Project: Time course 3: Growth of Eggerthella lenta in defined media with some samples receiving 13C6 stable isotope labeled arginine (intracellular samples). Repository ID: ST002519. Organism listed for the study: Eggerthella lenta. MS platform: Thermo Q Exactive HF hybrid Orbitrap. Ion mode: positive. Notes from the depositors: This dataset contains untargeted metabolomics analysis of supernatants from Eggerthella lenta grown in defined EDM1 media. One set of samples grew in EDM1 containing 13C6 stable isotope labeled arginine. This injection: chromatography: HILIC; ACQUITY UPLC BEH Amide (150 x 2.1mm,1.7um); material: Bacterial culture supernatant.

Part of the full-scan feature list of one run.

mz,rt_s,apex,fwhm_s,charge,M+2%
198.1940,530,6.7e4,4,-,-
214.0532,530,6.1e4,6,-,-
214.0451,530,5.2e4,18,-,-
218.2121,530,3.4e4,27,-,-
75.0999,531,1.7e5,20,-,-
196.1836,531,8.7e4,17,-,-
130.1592,531,6.4e4,7,-,-
220.1702,531,6.1e4,15,-,-
213.9679,531,4.3e4,9,-,-
462.1474,531,4.2e4,25,-,-
183.9890,531,4.1e4,83,-,-
260.1510,531,3.9e4,4,-,-
60.0446,532,3.7e5,6,-,-
215.1053,532,1.2e5,4,-,-
132.1045,532,4.5e4,10,-,-
195.1227,532,4.1e4,13,-,-
141.9836,532,3.7e4,4,-,-
231.1109,534,1.2e5,7,-,-
215.0807,534,9.6e4,8,-,-
119.0856,534,6.5e4,11,-,-
216.0734,534,5.3e4,5,-,-
106.0496,534,3.9e4,5,-,-
214.0328,534,3.1e5,12,-,-
198.1770,534,2.6e5,37,-,-
70.0653,534,1.8e5,4,-,-
196.1180,534,6.5e4,20,-,-
159.0267,534,4.6e4,13,-,-
274.2744,534,4.0e4,13,-,-
201.9763,534,3.9e4,17,-,-
155.1180,534,3.7e4,44,-,-
140.9971,534,3.5e4,15,-,-
117.0659,534,3.0e4,4,-,-
96.0525,534,2.9e4,15,-,-
100.1122,535,1.5e5,7,-,-
61.0399,535,1.4e5,26,-,-
86.0601,535,1.2e5,16,-,-
197.1680,535,8.9e4,11,-,-
158.0211,535,5.3e4,13,-,-
100.0775,535,3.9e4,14,-,-
261.9178,535,3.4e4,2,-,-
208.1699,535,3.4e4,15,-,-
314.8502,535,2.9e4,4,-,-
214.0500,536,6.9e4,7,-,-
214.1224,536,6.6e4,4,-,-
158.0346,536,5.2e4,10,-,-
214.1498,536,2.3e5,4,-,-
214.1155,536,1.6e5,9,-,-
196.1502,536,6.5e4,9,-,-
218.0844,536,3.7e4,15,-,-
157.0195,536,3.2e4,62,-,-
196.1783,537,1.6e5,11,-,-
228.2320,537,4.4e4,38,-,-
209.0923,537,3.4e4,15,-,-
213.8669,537,3.3e4,6,-,-
182.9617,537,3.2e4,11,-,-
103.1231,538,3.7e5,3,1,-
196.1657,538,3.3e5,7,-,-
196.1561,538,9.0e4,22,-,-
214.1270,538,8.2e4,8,-,-
196.2219,538,5.3e4,3,-,-
215.0774,538,4.4e4,20,-,-
118.0884,538,3.7e4,18,-,-
214.1413,538,7.4e4,4,-,-
74.0602,539,1.2e5,29,-,-
106.0499,539,4.6e4,12,-,-
518.3186,539,4.4e4,4,-,-
70.0652,539,2.1e5,4,-,-
198.1814,539,1.6e5,7,-,-
214.0543,539,1.1e5,11,-,-
214.1191,539,1.1e5,15,-,-
77.0373,539,8.2e4,7,-,-
195.1229,539,4.1e4,6,-,-
236.9386,539,3.2e4,4,-,-
214.2117,540,4.3e4,16,-,-
214.1471,541,3.4e5,30,-,-
95.0492,541,3.0e5,24,-,-
105.0449,541,1.8e5,24,-,-
214.0358,541,1.8e5,13,-,-
197.1684,541,8.1e4,10,-,-
196.2192,541,6.5e4,22,-,-
119.0857,541,6.5e4,10,-,-
231.1304,541,5.8e4,7,-,-
154.0445,541,3.2e4,36,-,-
88.0216,541,3.2e4,54,-,-
196.1804,541,1.6e5,18,-,-
98.0601,541,6.7e4,42,-,-
168.9198,541,4.5e4,7,-,-
198.1946,541,4.0e4,5,-,-
118.0701,541,3.5e4,10,-,-
196.1516,542,5.8e4,20,-,-
132.1045,543,4.1e4,3,-,-
214.2070,543,4.0e4,3,-,-
140.1072,543,2.9e4,5,-,-
95.0492,543,2.7e5,3,-,-
214.0292,543,2.1e5,12,-,-
214.1363,543,5.2e4,10,-,-
215.1501,543,3.8e4,14,-,-
173.1284,543,3.8e4,80,-,-
154.1228,543,2.8e4,9,-,-
60.0446,545,3.5e5,4,-,-
